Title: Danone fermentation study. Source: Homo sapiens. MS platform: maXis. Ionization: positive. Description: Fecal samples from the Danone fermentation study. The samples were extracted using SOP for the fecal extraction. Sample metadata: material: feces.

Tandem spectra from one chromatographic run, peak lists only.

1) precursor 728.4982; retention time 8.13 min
81.029 6
87.043 10
99.079 5
108.085 6
117.094 21
173.116 5
175.108 7
175.136 11
273.192 7
280.184 5
302.713 6
304.200 5
337.251 5
365.130 8
408.389 6
429.268 6
432.321 8
445.292 6
447.294 7
563.378 8
615.514 5
685.441 9
718.028 8
719.015 5
724.412 8
724.608 31
725.117 6
725.428 11
725.604 21
725.845 6
725.973 8
726.023 21
726.280 6
726.521 28
726.606 10
728.502 100

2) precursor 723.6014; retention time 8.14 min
87.042 6
99.084 4
101.073 3
117.087 9
165.012 3
175.133 22
215.147 9
233.079 4
233.174 3
251.167 4
256.019 4
259.165 3
273.190 4
337.096 3
338.285 4
379.427 4
389.776 3
479.255 4
495.247 3
505.341 8
519.255 4
526.305 5
614.446 4
621.332 8
621.972 3
667.329 3
710.441 3
715.052 5
720.527 4
721.376 9
721.438 6
721.487 8
723.605 100

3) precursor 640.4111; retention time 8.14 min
81.030 9
87.043 38
88.044 4
101.060 5
103.038 4
117.078 5
185.190 9
203.126 9
233.171 5
234.187 7
261.173 10
283.202 5
295.189 5
325.200 24
327.228 4
337.102 13
338.120 6
345.208 7
359.216 4
387.233 5
415.180 5
417.255 5
487.355 4
598.064 5
617.418 5
617.911 8
620.960 8
637.372 4
637.423 8
637.453 10
637.924 24
638.441 20
638.551 6
640.407 100

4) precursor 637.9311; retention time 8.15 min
87.043 100
88.048 21
101.095 19
145.099 12
201.163 10
209.118 13
224.168 10
254.143 13
264.192 16
285.270 12
325.198 39
326.201 20
337.106 29
338.115 15
399.297 14
502.280 10
515.329 10
589.392 10
594.896 10
631.454 11
635.367 14
635.406 14
635.456 34
636.427 15
637.924 99

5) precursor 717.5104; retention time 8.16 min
99.079 39
117.091 100
135.105 9
157.122 16
158.081 9
175.136 79
186.123 27
193.131 14
215.116 8
215.144 94
225.159 11
233.174 43
234.167 12
244.165 15
273.186 9
279.714 9
291.217 15
302.212 15
306.704 8
331.237 11
337.101 10
349.236 10
360.252 8
389.247 13
389.772 15
414.308 10
531.395 8
563.372 11
619.401 9
714.511 10
715.439 8
715.514 11

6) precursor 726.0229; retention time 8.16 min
81.032 17
87.045 13
99.081 17
101.097 15
117.093 43
175.134 51
186.128 18
215.146 17
244.161 17
283.705 11
291.215 17
313.206 14
331.220 13
357.261 11
366.146 19
371.238 11
447.304 13
487.319 16
593.332 21
621.330 25
706.410 13
717.509 14
718.019 23
722.461 13
723.395 49
723.474 51
723.542 18
723.604 100
724.048 21
724.391 36
724.476 61
726.017 85

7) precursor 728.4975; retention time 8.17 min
99.082 3
117.091 8
157.103 2
175.132 6
186.123 5
244.164 5
302.207 2
302.714 2
331.204 1
357.279 2
360.754 2
365.132 4
366.139 1
371.237 1
389.265 2
505.325 2
563.373 1
679.457 2
717.499 2
717.992 2
724.472 2
724.600 2
724.969 2
725.470 3
725.517 2
725.819 2
726.017 12
726.524 13
728.499 100

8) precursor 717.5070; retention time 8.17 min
87.042 13
99.080 30
101.098 13
115.076 27
117.090 89
157.124 17
173.125 11
175.132 100
186.123 53
215.143 68
233.174 37
244.137 14
244.164 32
245.173 10
273.187 24
291.219 33
302.206 13
302.706 11
331.218 16
332.239 12
349.259 12
360.252 13
389.255 12
407.296 12
447.287 20
505.334 13
506.339 18
553.258 11
561.373 11
563.387 13
564.376 13
603.406 12
679.469 20
701.491 14
715.471 13
717.504 13

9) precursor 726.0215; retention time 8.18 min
81.032 11
99.080 22
117.092 63
118.093 11
175.132 38
215.143 13
233.179 16
273.184 35
302.210 13
331.211 20
365.126 10
389.121 13
389.261 11
447.292 18
470.103 11
505.328 15
506.351 11
593.336 23
594.337 27
621.277 16
621.331 30
621.429 12
622.318 21
718.009 11
723.399 100
723.476 38
723.607 55
724.396 22
724.472 33
726.016 76

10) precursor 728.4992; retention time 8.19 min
81.029 2
99.079 2
115.074 1
117.091 3
175.132 2
186.124 5
233.174 3
244.165 5
271.213 1
302.204 3
302.714 1
311.191 1
331.230 4
365.135 1
389.250 3
447.299 3
505.333 3
561.365 2
563.382 1
621.405 1
717.502 3
717.996 2
718.031 2
718.502 1
724.981 2
725.431 2
725.508 3
725.963 2
726.025 16
726.525 6
728.500 100

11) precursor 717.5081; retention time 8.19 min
81.031 33
99.080 34
101.097 9
115.074 15
117.092 98
118.092 11
121.033 10
157.105 20
175.132 46
176.131 11
186.124 100
215.146 63
233.173 43
244.171 43
255.153 9
270.707 10
273.185 20
291.219 15
299.738 13
302.210 36
302.706 12
331.208 9
371.230 10
389.251 31
408.303 9
447.291 31
505.331 26
545.363 13
551.384 11
563.377 20
603.413 12
622.428 14
661.454 9
679.456 21
715.455 9
717.502 13

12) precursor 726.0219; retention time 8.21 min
87.043 7
99.083 9
101.099 7
117.091 38
175.133 22
186.126 18
215.146 23
224.170 6
233.176 24
244.166 22
262.200 6
273.188 25
291.221 6
302.211 10
331.227 11
360.252 8
389.259 7
447.291 16
505.335 14
561.353 7
563.375 10
621.329 9
621.419 8
717.512 32
718.017 21
718.509 11
722.481 7
722.585 29
722.997 8
723.387 32
723.494 26
723.600 19
724.401 18
724.479 29
726.018 100

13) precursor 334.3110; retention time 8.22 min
91.051 14
98.060 5
113.134 9
115.956 6
149.060 100
150.061 13
166.122 7
214.094 6
241.267 5
245.121 7
257.912 4
311.891 8
313.871 7
314.338 9
332.277 5
332.328 19
334.310 90

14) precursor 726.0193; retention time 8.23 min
87.043 15
99.080 9
101.095 11
108.085 8
115.076 8
117.090 38
157.105 8
175.130 24
186.124 18
215.142 22
233.175 22
244.165 19
262.197 9
273.184 13
302.211 19
302.710 11
313.206 8
331.230 9
331.731 11
337.112 8
447.295 17
505.335 23
563.379 20
621.419 16
715.532 8
717.503 19
718.016 12
718.504 11
722.591 32
723.394 39
723.486 23
723.539 11
723.592 20
724.390 20
724.471 23
726.023 100

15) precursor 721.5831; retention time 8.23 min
99.082 44
101.097 23
115.069 17
117.091 100
157.103 36
157.121 26
158.129 16
175.132 65
186.124 54
215.144 74
233.181 17
244.165 47
273.187 60
311.219 19
313.199 42
331.213 23
389.250 36
447.291 60
448.299 21
505.331 77
506.338 33
563.376 65
619.401 20
621.424 58
622.423 35
679.460 42
680.473 20
717.514 16
721.582 89

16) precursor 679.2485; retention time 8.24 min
117.090 4
173.114 3
175.132 4
233.172 3
337.042 4
337.107 40
338.111 10
365.135 100
366.136 34
367.143 5
433.247 3
538.519 3
676.438 4
677.346 4
677.392 8

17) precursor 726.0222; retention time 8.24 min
87.043 14
99.079 12
117.090 44
157.119 8
175.131 21
186.123 17
215.144 29
233.173 35
244.166 21
273.190 27
302.209 9
313.194 11
331.224 19
360.249 9
389.248 16
447.292 22
505.341 32
506.341 8
563.374 22
564.390 9
621.419 11
677.455 8
679.465 12
680.460 8
715.529 11
717.505 17
718.012 11
722.587 9
723.395 27
723.470 22
723.544 18
723.593 8
724.052 9
724.392 18
724.468 32
726.021 100

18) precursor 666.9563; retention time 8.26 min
87.044 80
90.976 10
117.090 31
123.119 21
124.082 13
138.059 11
209.109 11
217.149 10
225.047 12
229.141 20
229.227 10
244.129 10
272.971 10
313.238 18
314.241 10
325.162 10
339.297 12
365.127 23
365.242 10
366.141 21
371.265 21
375.154 11
521.277 9
533.459 10
599.419 10
600.426 16
646.943 13
661.450 10
663.453 17
664.358 14
664.471 49
664.614 11
664.962 12
665.443 79
666.949 100

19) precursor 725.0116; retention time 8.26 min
81.032 32
99.080 38
115.068 21
117.092 62
166.132 24
175.133 83
186.125 39
215.149 58
235.171 21
244.166 36
271.148 21
273.183 85
302.212 38
331.224 33
365.130 21
389.237 42
389.267 49
405.241 28
447.292 44
505.339 55
563.391 43
564.396 24
621.420 31
679.467 22
717.503 39
718.525 27
721.586 67
722.488 34
722.588 22
722.981 23
723.395 100
723.476 90

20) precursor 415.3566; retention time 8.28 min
82.042 3
122.029 4
123.117 4
127.066 4
131.081 5
135.076 4
135.119 6
156.095 3
161.132 4
173.131 7
175.112 7
175.147 4
177.122 3
184.075 4
203.146 4
213.125 4
215.144 4
215.180 4
253.189 3
261.188 5
271.202 5
287.274 6
289.247 4
291.138 3
323.275 3
355.284 4
373.949 5
376.149 3
377.268 3
379.339 4
395.355 4
397.348 5
413.292 8
413.382 3
415.359 100

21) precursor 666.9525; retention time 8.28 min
87.044 100
203.128 26
206.139 6
229.144 19
233.173 7
243.082 6
261.119 6
279.173 8
291.234 9
300.285 6
311.296 9
325.207 10
325.235 8
326.204 7
354.238 8
365.110 7
365.138 27
368.988 7
401.292 7
417.254 7
488.894 6
523.401 6
584.410 7
599.419 11
663.407 10
663.467 9
664.460 18
664.969 12
665.442 25
666.953 51

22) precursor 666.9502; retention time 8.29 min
87.044 100
117.086 10
157.119 9
175.134 12
200.121 21
203.127 19
229.148 9
233.171 23
234.190 10
261.121 11
265.196 10
276.705 9
287.190 15
311.284 15
325.204 44
337.098 24
341.197 14
352.014 10
365.139 25
399.234 10
495.273 10
599.407 17
602.236 11
646.446 15
662.274 11
663.408 19
663.459 22
664.434 15
664.475 37
666.951 89

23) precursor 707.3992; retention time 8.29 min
87.044 13
101.090 10
108.083 10
117.092 41
137.105 9
152.822 6
157.124 7
166.126 14
175.133 28
177.116 6
195.146 6
204.156 15
206.118 6
210.028 9
233.077 5
233.174 18
262.192 5
291.214 21
337.106 33
338.108 6
349.256 11
365.140 100
366.141 24
371.096 5
407.292 7
425.315 12
438.243 9
473.877 6
505.270 6
577.265 6
586.000 6
613.359 5
704.439 6
705.438 18
705.529 6
707.397 96

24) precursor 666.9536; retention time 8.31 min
83.087 8
87.044 94
115.075 9
117.089 17
143.098 9
145.093 9
175.135 10
200.122 18
203.127 16
229.140 24
233.178 14
250.180 9
325.197 18
337.279 10
354.254 10
357.265 12
359.207 14
365.140 17
386.736 8
473.189 9
503.365 11
526.286 8
600.425 9
648.425 9
661.442 9
663.414 16
663.463 28
664.455 19
664.491 29
664.976 39
665.432 32
666.954 100

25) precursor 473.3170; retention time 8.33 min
133.092 3
147.111 4
173.035 7
249.067 47
250.070 13
251.079 3
304.205 4
305.083 4
305.129 35
306.133 9
361.193 100
362.189 10
417.260 46
418.255 16
471.274 4
471.333 16
473.319 82

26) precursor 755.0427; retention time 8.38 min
81.030 9
117.091 53
157.106 9
157.126 9
175.131 27
186.122 11
215.145 32
233.176 12
244.166 15
273.187 16
302.206 22
331.219 10
365.138 26
389.252 32
447.289 21
505.335 18
506.338 10
563.377 18
619.403 9
621.410 15
622.416 15
679.462 16
680.471 8
737.498 15
746.526 17
747.029 14
751.524 8
752.564 13
753.092 8
755.044 100

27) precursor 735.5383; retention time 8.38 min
87.042 12
99.084 8
101.095 18
108.086 38
115.074 17
116.076 6
117.092 83
137.105 16
146.110 7
157.123 19
159.137 7
166.125 14
173.116 7
175.134 100
176.125 8
195.145 16
203.259 7
204.116 7
204.156 38
215.165 8
233.177 55
234.175 12
247.784 7
262.198 28
291.216 37
291.718 7
292.225 11
300.715 8
306.209 7
349.258 16
368.274 6
421.244 6
425.312 8
733.477 11
733.544 24
734.009 8

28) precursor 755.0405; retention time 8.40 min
81.031 10
99.081 8
101.096 14
115.074 6
117.091 27
157.103 6
175.132 23
186.122 11
215.148 12
233.173 13
244.167 16
273.185 26
291.221 7
302.210 13
313.195 9
331.732 6
337.099 8
365.136 11
389.255 17
447.298 21
503.325 6
505.341 18
563.378 23
564.376 6
621.426 20
622.424 6
677.441 5
679.452 20
737.499 14
746.522 8
747.027 13
752.566 13
753.062 7
753.485 5
755.045 100

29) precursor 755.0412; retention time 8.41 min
99.082 12
101.098 10
115.076 9
117.091 47
157.122 8
175.133 32
176.135 8
186.126 12
215.145 16
233.170 18
244.165 17
273.184 20
291.222 11
302.206 28
302.715 12
313.198 7
331.223 16
360.247 9
389.254 22
445.263 8
447.295 26
448.300 7
505.345 20
563.376 15
621.417 26
622.424 9
679.457 24
680.467 13
737.506 11
746.530 10
747.027 20
752.577 10
753.069 9
753.488 7
755.041 100

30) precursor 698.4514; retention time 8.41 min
87.043 26
99.078 5
117.086 7
200.124 4
203.125 7
215.157 3
226.117 3
258.151 3
261.114 3
311.255 3
338.108 3
365.137 3
367.321 3
383.211 3
399.235 3
439.230 3
497.328 3
551.370 3
619.389 3
675.451 4
677.432 4
692.083 3
695.488 4
695.672 3
695.972 31
696.477 24
696.679 5
698.453 100
